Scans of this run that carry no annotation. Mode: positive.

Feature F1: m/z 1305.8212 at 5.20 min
Ion m/z	Relative
431.2805	5.6
453.2518	5.0
487.2980	8.6
488.2998	6.9
489.2346	100.0
489.3181	26.0
490.2333	27.0
490.3209	7.7
491.2346	28.4
861.5573	30.2
862.5586	16.2
897.5375	20.1
898.5334	14.8
899.5242	11.0

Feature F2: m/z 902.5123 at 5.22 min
Ion m/z	Relative
246.0422	31.9
331.2094	38.1
355.2618	26.5
362.1282	33.4
389.2474	49.8
420.1623	92.0
447.2922	46.9
453.2643	23.6
478.2061	42.4
491.2325	23.8
505.3396	50.9
536.2480	35.0
563.3757	44.7
902.5148	100.0

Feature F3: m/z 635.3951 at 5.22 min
Ion m/z	Relative
130.0538	2.6
130.0843	1.5
144.1063	1.6
164.0401	2.3
355.2592	4.5
431.2763	1.4
465.2501	2.2
483.2712	1.4
563.3773	33.7
564.3748	8.3
565.3872	1.8
633.2856	1.5
633.3533	5.7
635.3971	100.0

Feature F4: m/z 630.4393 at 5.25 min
Ion m/z	Relative
130.0364	6.8
130.0518	6.5
131.0721	100.0
132.0745	14.0
144.1034	5.9
189.1141	13.1
247.1483	12.6
337.2490	6.3
355.2580	24.7
356.2659	7.9
431.2721	12.5
447.2422	6.4
465.2516	12.7
563.3774	30.2

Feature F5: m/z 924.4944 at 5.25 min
Ion m/z	Relative
337.2556	27.3
355.2596	100.0
356.2599	17.8
373.2753	86.6
401.3334	36.8
431.2762	18.5
462.2644	54.9
463.2832	37.8
480.2820	23.4
481.3007	48.1
482.2991	19.0
517.3085	18.5
922.0129	50.2
924.5010	55.5

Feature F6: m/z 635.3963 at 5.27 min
Ion m/z	Relative
505.3303	0.8
563.3756	35.4
564.3806	9.6
565.3821	2.2
635.3969	100.0

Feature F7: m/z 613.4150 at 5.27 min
Ion m/z	Relative
103.0781	18.3
117.0973	7.8
131.0732	100.0
132.0741	13.0
175.1341	3.4
180.0864	2.5
189.1104	3.8
230.1436	2.4
233.1898	2.5
247.1563	4.0
431.2826	4.7
517.1699	3.3
547.2431	2.4
590.2684	2.9

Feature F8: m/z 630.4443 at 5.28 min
Ion m/z	Relative
115.0609	6.9
131.0716	100.0
132.0753	16.0
162.0184	12.8
179.0530	10.4
189.1109	12.1
247.1593	9.0
355.2551	13.7
356.2767	8.5
431.2783	11.9
465.2513	7.3
561.2755	7.8
563.3250	14.6
563.3722	48.2

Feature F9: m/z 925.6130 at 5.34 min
Ion m/z	Relative
337.2546	22.9
355.2571	100.0
356.2681	20.3
373.2269	13.0
373.2730	90.3
374.2728	28.4
401.3398	57.9
402.3453	16.7
462.2684	17.4
463.2856	43.6
464.2859	18.7
481.2998	38.4
482.2814	16.8
922.0152	29.8

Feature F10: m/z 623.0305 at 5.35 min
Ion m/z	Relative
274.9307	5.5
289.9445	7.2
331.9527	12.3
351.9608	7.7
393.9690	25.4
413.9753	15.6
415.9714	14.0
455.9871	19.8
475.9912	18.5
477.9884	40.2
540.0056	100.0
541.0087	9.3
558.0163	32.5
623.0323	81.6

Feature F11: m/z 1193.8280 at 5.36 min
Ion m/z	Relative
373.2716	1.7
413.2646	22.4
414.2676	5.6
415.2711	1.1
431.2751	55.6
432.2786	15.1
433.2789	2.2
454.2913	1.9
803.5436	100.0
804.5471	55.8
805.5510	15.4
806.5526	2.6
821.5577	2.7
822.5629	1.4

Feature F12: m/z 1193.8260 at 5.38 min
Ion m/z	Relative
373.2729	2.2
413.2642	25.9
414.2673	6.8
431.2751	54.3
432.2784	14.4
433.2812	2.3
781.5621	1.4
782.5645	1.4
801.0413	1.4
803.5443	100.0
804.5474	52.4
805.5501	13.7
806.5544	2.2
821.5558	2.3

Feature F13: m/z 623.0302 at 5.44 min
Ion m/z	Relative
289.9465	7.3
331.9523	12.4
351.9602	10.1
393.9726	23.6
413.9766	15.5
415.9716	13.4
455.9878	20.7
475.9918	22.6
477.9893	37.3
478.9827	6.7
540.0052	96.8
541.0092	12.2
558.0164	31.3
623.0316	100.0

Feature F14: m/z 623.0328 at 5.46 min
Ion m/z	Relative
289.9430	6.1
331.9543	10.5
351.9593	11.0
393.9685	22.4
413.9758	15.9
415.9675	13.9
455.9850	17.7
457.9796	6.4
475.9952	23.7
477.9886	33.4
540.0077	100.0
541.0038	12.0
558.0162	35.0
623.0320	99.8

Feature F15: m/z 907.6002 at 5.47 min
Ion m/z	Relative
355.2575	78.8
356.2680	26.4
357.2705	60.4
365.3265	24.2
373.2704	57.6
374.2796	23.7
383.3293	83.3
384.3293	27.3
401.3430	50.7
462.2652	35.7
463.2868	89.6
480.2766	27.4
481.2966	100.0
482.2989	37.1

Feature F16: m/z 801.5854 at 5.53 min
Ion m/z	Relative
184.0716	5.6
257.2245	5.0
337.2510	13.0
355.2601	100.0
356.2650	33.4
357.2745	19.5
358.2759	5.2
373.2724	78.8
374.2763	22.1
413.2661	26.0
414.2713	7.4
415.2751	7.5
431.2767	63.9
432.2807	15.0

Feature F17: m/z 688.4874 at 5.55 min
Ion m/z	Relative
117.0947	8.6
131.0734	100.0
132.0762	14.3
175.1367	11.3
189.1079	11.1
247.1530	6.3
248.1582	6.1
305.1936	6.1
363.2425	6.3
431.2721	9.2
432.2700	6.8
621.3088	6.9
621.4195	46.5
622.4147	6.1

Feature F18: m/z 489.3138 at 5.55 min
Ion m/z	Relative
108.0134	3.6
156.0807	3.1
160.0053	3.1
180.0303	3.8
227.1718	4.4
238.0692	5.0
431.2741	8.7
445.2687	7.2
447.2642	5.7
453.2265	2.9
453.2608	7.3
487.2526	6.1
487.3218	59.6
489.3165	100.0

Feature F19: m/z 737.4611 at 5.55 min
Ion m/z	Relative
355.2622	0.6
679.4583	1.9
680.4702	0.9
737.4646	100.0

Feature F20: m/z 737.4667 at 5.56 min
Ion m/z	Relative
621.4268	0.6
679.4542	1.6
680.4579	0.6
737.4670	100.0

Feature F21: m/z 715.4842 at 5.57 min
Ion m/z	Relative
117.0569	100.0
117.0978	4.7
118.0587	9.8
119.0640	4.2
135.0426	2.4
146.9809	2.6
175.0870	4.4
175.1348	2.6
215.1340	3.1
233.1413	5.1
327.0835	2.5
431.2896	7.2
432.2823	4.8
505.2118	2.4

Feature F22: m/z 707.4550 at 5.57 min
Ion m/z	Relative
159.1376	1.3
273.0148	2.9
315.1177	1.2
316.1958	1.4
355.2644	2.0
432.2654	1.5
441.3263	1.3
555.2708	1.5
561.2907	1.4
586.4037	1.4
595.2740	1.2
705.3309	3.0
705.3960	1.6
707.4568	100.0

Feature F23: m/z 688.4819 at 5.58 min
Ion m/z	Relative
99.0808	20.8
103.0771	12.6
131.0747	100.0
173.0721	10.9
189.1144	9.6
228.0843	11.5
243.1701	12.0
355.2664	14.9
418.1880	9.6
431.2824	14.6
481.2343	21.2
482.2407	9.6
621.3625	22.9
621.4316	32.6

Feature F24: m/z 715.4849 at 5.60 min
Ion m/z	Relative
117.0583	100.0
117.0946	6.2
118.0601	10.7
157.0873	4.7
158.1352	2.9
175.1026	7.0
177.0733	2.6
185.0787	3.7
297.2511	3.4
400.2860	2.6
409.2261	2.6
432.2818	3.2
434.0471	2.7
589.1621	2.6

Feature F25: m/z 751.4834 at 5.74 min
Ion m/z	Relative
184.0794	0.7
473.3228	0.7
621.4344	0.5
679.3182	1.1
679.4622	12.2
680.4683	3.7
681.4652	0.8
751.4817	100.0

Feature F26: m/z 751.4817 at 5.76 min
Ion m/z	Relative
679.4614	12.9
680.4631	4.7
681.4709	1.2
751.4824	100.0

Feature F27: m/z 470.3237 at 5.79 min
Ion m/z	Relative
104.1103	43.9
105.0710	21.9
119.0919	20.5
131.0874	25.3
143.0860	28.0
144.1030	18.3
145.1025	23.8
183.0637	18.3
184.0730	65.7
431.2257	17.7
431.2795	100.0
432.2793	23.4
468.3444	16.0
470.3270	25.5

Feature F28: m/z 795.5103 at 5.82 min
Ion m/z	Relative
117.0515	1.0
117.0998	0.5
184.0722	1.4
355.2681	0.9
373.2692	0.6
376.2932	0.6
429.2083	0.6
456.3243	0.5
460.2282	0.6
542.3195	0.5
737.4978	1.9
738.4933	0.8
795.5084	100.0

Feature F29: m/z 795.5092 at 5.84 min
Ion m/z	Relative
117.0488	0.9
184.0632	1.3
355.2662	0.7
385.2290	0.6
431.2620	0.9
453.2382	0.8
469.2461	0.7
473.2082	0.6
528.3414	0.8
603.3503	0.8
604.3389	0.6
737.5068	2.1
739.5133	0.6
795.5090	100.0

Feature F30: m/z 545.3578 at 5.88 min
Ion m/z	Relative
104.1102	14.5
124.0417	2.9
124.9983	4.7
140.0693	4.6
155.0127	3.7
171.1163	4.6
184.0742	100.0
185.0770	7.1
186.0180	3.9
213.1660	2.9
361.2810	4.6
374.2143	3.0
483.2513	4.9
545.3643	43.9

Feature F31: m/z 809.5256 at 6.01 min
Ion m/z	Relative
184.0766	0.7
737.5007	7.3
738.5065	2.7
739.5172	0.8
809.5243	100.0

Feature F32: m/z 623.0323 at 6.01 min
Ion m/z	Relative
289.9422	6.8
331.9571	15.9
351.9604	12.2
393.9686	26.3
413.9766	15.2
415.9695	14.1
455.9867	21.1
457.9822	9.4
475.9935	24.9
477.9880	44.5
540.0052	97.0
541.0089	12.3
558.0177	36.1
623.0339	100.0

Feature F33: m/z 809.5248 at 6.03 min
Ion m/z	Relative
184.0768	0.5
737.5056	7.9
738.5010	2.6
739.5175	0.8
809.5242	100.0

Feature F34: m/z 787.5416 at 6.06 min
Ion m/z	Relative
103.0763	12.1
104.1110	7.8
117.0965	9.5
131.0730	100.0
132.0777	3.7
175.1393	5.6
184.0737	44.0
185.0768	3.7
189.1138	13.8
219.1618	6.5
417.2190	4.8
445.2523	3.9
460.2729	3.2
504.3388	5.0

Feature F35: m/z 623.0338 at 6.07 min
Ion m/z	Relative
289.9452	5.6
331.9539	11.7
351.9574	6.0
353.9519	6.5
393.9720	24.3
413.9768	13.8
415.9714	13.9
455.9859	13.7
475.9943	21.4
477.9895	37.8
540.0063	100.0
541.0082	13.3
558.0164	32.1
623.0317	93.4

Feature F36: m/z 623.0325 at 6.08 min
Ion m/z	Relative
289.9410	9.1
331.9536	11.4
351.9592	11.4
393.9706	26.7
413.9740	15.2
415.9726	16.5
455.9860	23.2
457.9825	6.6
475.9964	24.0
477.9894	45.2
540.0081	100.0
541.0131	15.8
558.0176	29.5
623.0296	79.1

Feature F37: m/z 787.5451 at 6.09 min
Ion m/z	Relative
103.0803	18.2
104.1105	8.5
131.0730	90.4
175.1287	8.0
184.0279	9.8
184.0722	100.0
185.0744	13.3
189.1239	6.6
379.6551	5.8
417.2342	12.4
460.2734	10.9
504.3451	6.9
544.3323	7.1
590.2396	5.9

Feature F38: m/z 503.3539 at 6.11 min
Ion m/z	Relative
104.0884	1.5
104.1095	2.3
146.9898	1.4
201.1721	0.7
206.0291	0.8
208.0633	1.0
339.2960	0.8
389.2471	0.9
443.2454	1.9
444.2579	1.0
445.1542	1.0
445.2665	16.3
446.2700	3.7
503.3546	100.0

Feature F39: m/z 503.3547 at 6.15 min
Ion m/z	Relative
104.0870	2.5
104.1096	24.7
125.0001	2.6
125.0496	2.9
146.9840	8.7
184.0743	11.9
365.3165	3.3
443.2386	6.3
444.2519	3.5
445.1768	3.5
445.2703	43.8
446.2788	10.3
447.2450	2.7
503.3511	100.0

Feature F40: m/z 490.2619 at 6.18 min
Ion m/z	Relative
95.0897	16.2
117.0754	13.2
119.0866	16.2
122.0300	100.0
129.0734	20.4
131.0878	26.5
133.1009	14.5
143.0884	16.5
164.0321	18.0
169.1026	14.2
171.1168	15.6
183.1158	15.6
446.2821	13.7
453.2613	15.3

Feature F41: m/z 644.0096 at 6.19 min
Ion m/z	Relative
106.0708	10.8
152.0679	7.7
170.0828	17.9
188.0938	47.9
220.0361	9.3
286.9939	9.2
294.0713	10.9
341.3029	100.0
342.2533	7.4
342.3096	14.3
471.2769	14.1
542.3242	12.7
560.3274	14.9
644.0147	15.0

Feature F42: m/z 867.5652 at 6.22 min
Ion m/z	Relative
131.0730	1.0
795.5417	3.9
796.5529	1.8
797.5019	0.5
867.5667	100.0

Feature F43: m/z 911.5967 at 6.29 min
Ion m/z	Relative
176.0612	3.0
233.1304	2.7
273.9086	2.9
346.1850	2.7
362.3186	2.9
504.3123	3.8
505.3438	2.9
572.0623	3.1
714.1500	2.9
911.5933	100.0

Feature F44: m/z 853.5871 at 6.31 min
Ion m/z	Relative
200.9626	3.4
247.0872	3.5
266.0653	3.8
297.0631	4.4
301.1448	4.1
481.2595	3.5
526.2776	3.1
817.4706	3.0
851.3853	3.2
853.5843	100.0

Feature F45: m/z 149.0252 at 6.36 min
Ion m/z	Relative
109.0233	5.1
121.0340	100.0
122.0306	12.0
122.0492	5.4
149.0259	85.2

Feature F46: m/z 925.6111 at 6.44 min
Ion m/z	Relative
104.1101	1.6
131.0627	1.6
184.0744	1.0
301.0803	1.0
301.1389	20.4
302.1403	4.1
303.1418	1.5
514.2484	1.6
546.3416	1.0
853.5742	3.1
922.0144	4.5
923.0063	1.3
923.0419	1.6
925.6085	100.0

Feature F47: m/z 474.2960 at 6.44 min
Ion m/z	Relative
131.0704	4.7
239.0742	3.4
241.1599	3.6
265.0652	3.4
271.0805	3.6
331.1636	3.4
345.1931	4.2
349.0557	4.6
431.2781	16.6
432.2787	7.4
438.2849	42.2
438.7343	3.4
438.7916	12.8
474.2991	100.0

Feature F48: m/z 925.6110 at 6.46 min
Ion m/z	Relative
301.0918	0.9
301.1400	9.4
302.1476	2.1
303.1500	0.8
644.0076	0.5
853.5928	2.9
854.5248	0.6
854.5865	1.2
922.0042	1.4
923.0137	0.9
925.6078	100.0

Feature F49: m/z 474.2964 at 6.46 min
Ion m/z	Relative
117.0985	1.8
131.0616	2.6
172.0709	1.6
230.1264	2.9
327.1864	2.1
388.2235	1.7
431.2665	6.7
432.2797	3.0
438.0810	1.7
438.1212	2.1
438.2871	19.0
438.7922	10.2
439.2892	5.3
474.2931	100.0

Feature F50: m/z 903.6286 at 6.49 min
Ion m/z	Relative
103.0760	6.7
117.0968	11.3
131.0325	3.9
131.0712	100.0
132.0717	7.8
149.0834	4.3
175.1140	4.1
184.0737	7.0
189.1120	14.5
219.1488	3.2
247.1449	7.7
449.2378	3.1
462.2746	5.0
510.3067	3.3

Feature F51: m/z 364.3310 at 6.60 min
Ion m/z	Relative
126.0375	1.4
126.0669	6.3
139.0756	10.4
140.0841	2.4
141.0824	0.8
271.0700	0.7
280.1114	0.7
294.3126	6.3
322.2937	0.8
336.3376	3.5
337.3353	1.5
347.3036	0.7
350.0226	0.8
364.3305	100.0

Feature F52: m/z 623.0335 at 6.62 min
Ion m/z	Relative
351.9587	11.9
393.9706	21.7
413.9740	15.3
415.9735	14.7
455.9848	20.0
475.9940	22.0
477.9863	35.1
540.0046	100.0
541.0104	12.5
558.0179	31.1
619.4406	33.0
620.4451	44.2
621.4471	14.9
623.0323	98.1

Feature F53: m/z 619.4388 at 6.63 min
Ion m/z	Relative
331.9519	4.3
351.9596	2.5
393.9721	9.1
413.9760	4.9
415.9719	5.1
455.9847	7.8
457.9794	2.7
475.9934	8.9
477.9890	16.5
478.9838	2.4
540.0065	41.2
541.0098	3.1
558.0210	12.3
619.4387	100.0

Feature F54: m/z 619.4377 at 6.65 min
Ion m/z	Relative
289.9393	1.4
329.9546	1.4
331.9525	2.7
351.9620	1.7
393.9701	4.8
413.9759	3.5
415.9727	2.6
455.9891	3.6
475.9916	5.6
477.9872	9.0
540.0055	20.4
541.0099	1.4
558.0175	6.1
619.4382	100.0

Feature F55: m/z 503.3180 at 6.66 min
Ion m/z	Relative
131.0679	3.8
144.0579	2.9
233.1821	2.7
260.0831	2.4
301.1331	3.2
385.2367	2.3
445.2628	2.8
448.2818	2.4
459.3579	3.1
467.3089	42.7
467.8101	17.9
468.3061	7.6
468.7392	2.5
503.3199	100.0

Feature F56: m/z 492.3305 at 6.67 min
Ion m/z	Relative
103.0784	13.5
117.0931	11.0
131.0737	100.0
175.1293	11.6
189.1162	13.1
233.1685	8.7
320.3306	28.5
321.3389	10.2
327.1811	16.4
338.3327	11.7
345.1877	10.2
385.2220	14.0
403.2327	12.7
443.2690	13.7

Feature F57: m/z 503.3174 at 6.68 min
Ion m/z	Relative
117.0563	2.3
131.0763	3.1
175.1380	1.6
241.0426	1.4
259.1370	1.8
385.1827	1.7
443.2502	2.1
445.2741	2.6
467.3078	26.0
467.8122	18.1
468.3078	4.6
468.8147	2.7
501.2954	1.5
503.3166	100.0

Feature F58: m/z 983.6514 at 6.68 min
Ion m/z	Relative
115.0822	0.7
117.0885	0.7
131.0722	1.9
452.3048	0.6
458.8972	0.7
575.2412	0.6
824.6452	0.6
911.6360	2.3
912.5230	0.6
912.5651	0.7
912.6424	1.8
913.6345	1.1
945.5032	0.8
983.6555	100.0

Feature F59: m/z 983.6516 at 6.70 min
Ion m/z	Relative
117.0971	0.6
131.0744	1.1
184.0758	1.0
236.9024	0.6
314.0755	0.8
384.8487	0.7
435.2442	0.6
560.2659	0.7
911.5382	0.8
911.6211	2.2
912.6081	1.3
912.6985	0.8
913.6269	1.0
983.6511	100.0

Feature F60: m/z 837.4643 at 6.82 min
Ion m/z	Relative
146.9845	8.4
184.0732	32.3
355.2660	5.8
375.2256	4.7
401.2592	6.6
432.1919	4.7
486.2482	4.7
652.6078	14.9
653.5767	6.3
717.4796	13.1
718.5109	5.2
776.6036	7.7
835.6472	4.9
837.4623	100.0

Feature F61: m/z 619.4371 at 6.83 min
Ion m/z	Relative
289.9445	7.3
331.9532	11.5
351.9610	9.3
393.9689	27.7
413.9764	17.6
415.9703	13.0
455.9846	21.3
457.9835	7.1
475.9935	29.1
477.9915	43.6
540.0067	100.0
541.0038	8.6
558.0175	33.9
619.4388	19.3

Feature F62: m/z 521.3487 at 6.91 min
Ion m/z	Relative
103.0800	6.0
104.0926	4.8
104.1113	13.1
131.0736	100.0
132.0549	5.2
175.1269	5.4
184.0105	4.7
184.0742	40.1
189.1165	12.2
220.1645	4.1
301.1242	4.4
327.1770	9.5
389.2288	4.5
403.2208	10.6

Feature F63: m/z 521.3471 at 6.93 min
Ion m/z	Relative
103.0793	11.0
104.1117	23.0
131.0726	100.0
132.0770	26.9
184.0732	46.5
189.1109	8.0
255.1531	12.0
313.1935	12.2
327.1777	13.3
331.1920	7.0
385.2137	7.3
403.2292	15.5
429.2633	11.8
453.2499	11.4

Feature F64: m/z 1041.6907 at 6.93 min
Ion m/z	Relative
126.0520	2.8
226.9449	3.3
391.1756	2.8
426.9460	2.7
969.6924	2.9
970.6595	3.1
1041.6985	100.0

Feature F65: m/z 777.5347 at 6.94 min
Ion m/z	Relative
160.0492	5.9
184.0737	38.9
185.0696	5.4
188.1623	5.8
227.1230	5.7
379.0263	5.6
650.4218	6.9
682.2780	5.8
777.5310	100.0

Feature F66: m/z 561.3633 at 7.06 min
Ion m/z	Relative
104.0692	4.6
135.0228	5.2
160.9708	5.3
184.0758	7.2
189.0203	5.0
325.2283	4.4
348.7073	5.9
462.1814	5.8
499.3010	4.9
525.2861	6.0
525.3511	24.2
525.8390	19.4
559.3497	4.9
561.3655	100.0

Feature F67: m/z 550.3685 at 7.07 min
Ion m/z	Relative
103.0774	10.2
117.0883	8.1
131.0729	100.0
132.0695	6.4
134.9934	6.8
184.0737	16.9
313.1860	6.5
327.1543	6.0
385.2297	7.8
403.2247	12.8
430.2826	7.6
443.2458	7.3
461.2746	13.2
501.2989	8.6

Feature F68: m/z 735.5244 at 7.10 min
Ion m/z	Relative
184.0748	2.0
735.5246	100.0

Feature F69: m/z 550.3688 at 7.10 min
Ion m/z	Relative
117.0925	5.5
131.0727	100.0
131.1292	5.3
132.0734	11.8
189.1062	9.7
244.9872	4.9
247.1467	9.1
327.1732	9.8
328.1852	5.5
332.2254	5.7
345.1861	5.2
385.1960	4.7
403.2283	8.4
429.2800	4.7

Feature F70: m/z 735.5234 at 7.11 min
Ion m/z	Relative
735.5237	100.0

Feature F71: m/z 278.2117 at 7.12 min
Ion m/z	Relative
106.0615	1.3
121.0272	1.6
134.0626	5.1
149.0032	2.1
149.0274	14.9
150.0374	3.3
150.0551	5.4
151.0656	100.0
152.0685	12.0
166.0874	65.9
167.0912	7.0
167.9944	1.1
168.0973	1.2
278.2080	18.3

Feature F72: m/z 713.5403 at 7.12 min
Ion m/z	Relative
99.0802	5.4
115.0762	12.5
115.1142	25.7
116.1034	6.2
117.0886	23.5
173.1522	100.0
174.1640	17.9
175.1333	18.7
184.0719	20.1
215.1806	6.0
216.9264	6.7
231.1951	7.6
233.1729	5.4
373.2064	17.6

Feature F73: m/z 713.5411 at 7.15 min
Ion m/z	Relative
115.1160	47.5
117.0923	32.5
173.1548	100.0
174.1640	6.4
175.1305	12.1
176.1280	4.3
176.1504	4.7
184.0605	5.5
184.0847	5.1
231.1938	20.1
252.1990	5.3
349.2209	6.2
373.2105	8.0
539.2160	4.5

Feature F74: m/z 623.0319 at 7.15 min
Ion m/z	Relative
331.9560	12.4
351.9581	7.5
393.9710	19.7
413.9777	18.5
415.9700	13.2
455.9858	14.9
457.9803	9.1
475.9926	24.3
477.9882	37.2
478.9898	7.7
540.0061	100.0
541.0038	12.1
558.0145	39.9
623.0337	90.9

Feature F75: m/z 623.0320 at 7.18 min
Ion m/z	Relative
290.9290	7.6
331.9555	12.4
351.9590	8.5
393.9702	25.1
413.9757	12.4
415.9731	16.8
455.9835	19.6
457.9896	8.8
475.9935	28.8
477.9879	38.3
540.0063	100.0
541.0093	11.7
558.0141	33.7
623.0315	98.0

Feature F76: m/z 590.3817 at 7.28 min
Ion m/z	Relative
184.0779	4.6
193.1202	5.4
317.1877	4.6
326.2173	5.6
327.1921	6.3
453.2518	7.1
554.2604	5.2
554.3240	12.1
554.3795	22.5
554.6453	5.4
554.8411	8.2
554.8884	10.6
555.8956	4.9
590.3806	100.0

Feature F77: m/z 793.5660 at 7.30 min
Ion m/z	Relative
184.0729	10.3
185.0777	1.0
325.1999	0.5
793.5640	100.0

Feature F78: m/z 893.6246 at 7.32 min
Ion m/z	Relative
226.8798	1.8
264.2273	1.8
363.0288	2.8
367.3606	2.1
375.1960	2.6
652.6049	2.1
777.5524	2.2
893.6150	100.0

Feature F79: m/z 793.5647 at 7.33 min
Ion m/z	Relative
184.0759	0.9
793.5648	100.0

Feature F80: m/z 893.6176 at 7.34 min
Ion m/z	Relative
184.0763	5.2
269.3002	2.6
334.9124	2.6
416.9908	2.6
523.2803	2.6
548.8534	2.8
553.2498	3.1
652.6046	2.8
653.6022	2.6
781.0114	2.8
835.6749	3.7
893.6138	100.0

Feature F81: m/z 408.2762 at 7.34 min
Ion m/z	Relative
125.0086	7.2
173.1594	6.7
184.0758	100.0
264.2679	33.4
265.2697	14.8
290.1351	9.5
339.1665	6.7
406.2797	7.3
408.2782	33.6

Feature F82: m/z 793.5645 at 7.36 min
Ion m/z	Relative
793.5654	100.0

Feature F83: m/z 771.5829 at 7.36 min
Ion m/z	Relative
101.1019	4.1
115.1166	18.7
117.0938	27.0
118.0997	3.1
159.1251	3.6
173.1259	8.3
173.1551	100.0
174.1589	12.3
175.1323	3.7
184.0746	47.5
185.0783	4.2
231.1963	7.5
233.1489	2.5
233.1747	8.1

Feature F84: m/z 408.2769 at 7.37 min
Ion m/z	Relative
184.0752	100.0
203.1168	7.6
232.1226	14.4
264.2720	79.0
265.2519	7.5
361.2816	9.5
406.3474	10.0
408.2719	90.2

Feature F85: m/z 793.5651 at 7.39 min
Ion m/z	Relative
184.0733	0.8
793.5653	100.0

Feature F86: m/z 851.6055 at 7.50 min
Ion m/z	Relative
184.0717	5.4
200.9432	0.8
226.8858	1.0
226.9515	0.7
270.9272	0.8
473.1951	0.7
609.3644	0.7
667.5370	0.8
669.5261	1.1
849.5832	0.9
851.6089	100.0

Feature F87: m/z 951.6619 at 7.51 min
Ion m/z	Relative
185.0789	2.6
437.1917	3.7
473.9207	2.8
511.1815	2.8
951.6637	100.0

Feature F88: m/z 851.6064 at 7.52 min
Ion m/z	Relative
184.0746	0.5
851.6074	100.0

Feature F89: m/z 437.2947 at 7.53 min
Ion m/z	Relative
135.1294	4.4
157.0645	4.6
158.9550	4.2
172.0194	5.7
174.1516	4.4
259.1221	4.8
266.2769	6.8
339.1185	4.4
353.2289	8.2
353.2552	14.4
370.2233	4.6
434.2874	4.4
437.3008	100.0

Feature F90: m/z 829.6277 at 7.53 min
Ion m/z	Relative
97.0757	4.5
115.1175	15.8
117.0935	19.4
118.0960	8.0
159.1498	4.8
173.1543	100.0
174.1588	12.7
175.1424	11.2
184.0730	82.2
185.0702	4.6
189.1514	6.9
226.9536	4.6
231.2035	14.0
233.1798	8.4

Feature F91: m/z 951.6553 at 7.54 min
Ion m/z	Relative
97.0789	3.1
163.0081	3.3
184.0709	5.7
192.0676	3.5
270.9887	4.8
292.0993	3.5
301.2020	3.1
310.8922	3.1
327.1914	3.5
327.2315	3.6
375.1961	4.0
378.8841	2.9
851.6351	3.4
951.6616	100.0

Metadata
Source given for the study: animalia
Instrument: maXis
Preparation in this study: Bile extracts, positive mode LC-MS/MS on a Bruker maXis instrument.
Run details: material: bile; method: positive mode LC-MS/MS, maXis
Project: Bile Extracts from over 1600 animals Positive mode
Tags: Bile Acids, Animals, Bile Salts
MassIVE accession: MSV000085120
